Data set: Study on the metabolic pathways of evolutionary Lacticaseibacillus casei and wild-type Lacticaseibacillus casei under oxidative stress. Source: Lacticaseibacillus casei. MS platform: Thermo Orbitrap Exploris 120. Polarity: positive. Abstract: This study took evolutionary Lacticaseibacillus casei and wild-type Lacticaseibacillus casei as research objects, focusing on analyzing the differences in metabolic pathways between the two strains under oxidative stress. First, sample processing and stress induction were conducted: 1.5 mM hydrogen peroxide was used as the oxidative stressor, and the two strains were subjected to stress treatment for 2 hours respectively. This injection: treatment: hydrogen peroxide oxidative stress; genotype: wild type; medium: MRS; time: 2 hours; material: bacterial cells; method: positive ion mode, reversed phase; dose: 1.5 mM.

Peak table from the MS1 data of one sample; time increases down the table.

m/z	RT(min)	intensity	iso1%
332.871	3.54	2.3e6	81
360.213	3.54	8.4e6	18
342.239	3.54	4.0e6	16
261.657	3.54	3.6e6	28
553.298	3.54	3.5e6	-
373.245	3.54	3.5e6	21
332.218	3.55	1.3e7	18
100.076	3.55	1.3e7	-
638.831	3.55	1.0e7	69
659.340	3.55	7.9e6	39
628.366	3.55	6.1e6	36
359.229	3.55	6.1e6	-
698.360	3.55	5.0e6	64
633.820	3.55	4.3e6	78
394.197	3.55	2.3e6	24
423.224	3.55	1.9e6	-
330.174	3.55	1.0e7	34
346.234	3.55	6.5e6	15
209.128	3.55	3.1e6	-
545.798	3.55	2.6e6	-
377.229	3.55	2.3e6	52
591.315	3.55	2.0e6	95
654.382	3.55	1.9e6	-
886.470	3.56	1.2e7	100
580.354	3.56	3.5e6	33
581.257	3.56	2.3e6	-
491.250	3.56	1.4e7	27
430.301	3.56	6.7e6	18
344.254	3.56	4.4e6	-
485.260	3.56	2.9e6	-
407.225	3.56	2.8e6	-
411.197	3.56	2.3e6	-
600.230	3.56	1.9e6	32
219.113	3.57	5.8e6	19
821.386	3.57	2.6e6	50
664.375	3.57	1.9e6	-
433.244	3.57	1.2e7	22
472.276	3.57	9.3e6	27
160.097	3.57	2.4e6	-
374.229	3.58	1.1e7	21
768.389	3.58	9.1e6	77
486.291	3.58	8.1e6	29
776.346	3.58	2.9e6	43
393.212	3.58	2.5e6	-
277.155	3.58	2.3e6	-
231.170	3.58	7.0e6	16
469.264	3.58	5.1e6	26
592.782	3.58	2.5e6	71
440.250	3.58	2.4e6	22
279.116	3.58	2.1e6	-
325.679	3.58	1.9e6	-
773.916	3.59	4.1e6	90
541.262	3.59	3.2e6	26
686.400	3.59	2.0e6	-
100.076	3.59	1.4e7	-
669.849	3.59	1.3e7	61
657.252	3.59	1.2e7	40
482.297	3.59	3.0e6	-
773.383	3.59	1.9e6	-
183.092	3.60	7.0e6	15
419.229	3.60	4.0e6	-
624.380	3.60	2.3e6	-
493.230	3.60	2.2e6	-
496.313	3.60	1.9e6	-
322.127	3.60	1.8e6	-
625.284	3.60	2.2e6	26
652.265	3.60	1.8e6	32
474.327	3.61	8.6e6	24
451.252	3.61	2.9e6	27
463.183	3.61	2.4e6	-
321.127	3.61	2.3e6	-
732.393	3.61	1.3e7	41
480.245	3.61	4.3e6	21
340.187	3.61	4.2e6	23
636.316	3.61	2.2e6	65
429.269	3.61	1.4e7	23
366.700	3.61	1.1e7	42
838.446	3.61	5.8e6	49
490.266	3.61	3.6e6	-
585.288	3.62	4.0e6	24
72.042	3.62	3.8e6	-
301.129	3.62	2.6e6	37
342.239	3.62	2.5e6	22
605.294	3.62	2.1e6	-
558.349	3.62	2.0e6	-
686.864	3.62	2.0e6	86
530.318	3.62	1.3e7	32
513.290	3.62	7.9e6	-
393.224	3.62	4.7e6	-
413.238	3.62	3.4e6	38
364.223	3.63	3.9e6	25
338.213	3.63	3.4e6	54
72.154	3.63	3.2e6	-
572.288	3.63	5.5e6	58
70.151	3.63	5.2e6	-
738.404	3.63	3.8e6	37
343.139	3.63	2.3e6	44
342.636	3.63	2.1e6	-
324.694	3.64	4.1e6	22
483.287	3.64	3.6e6	65
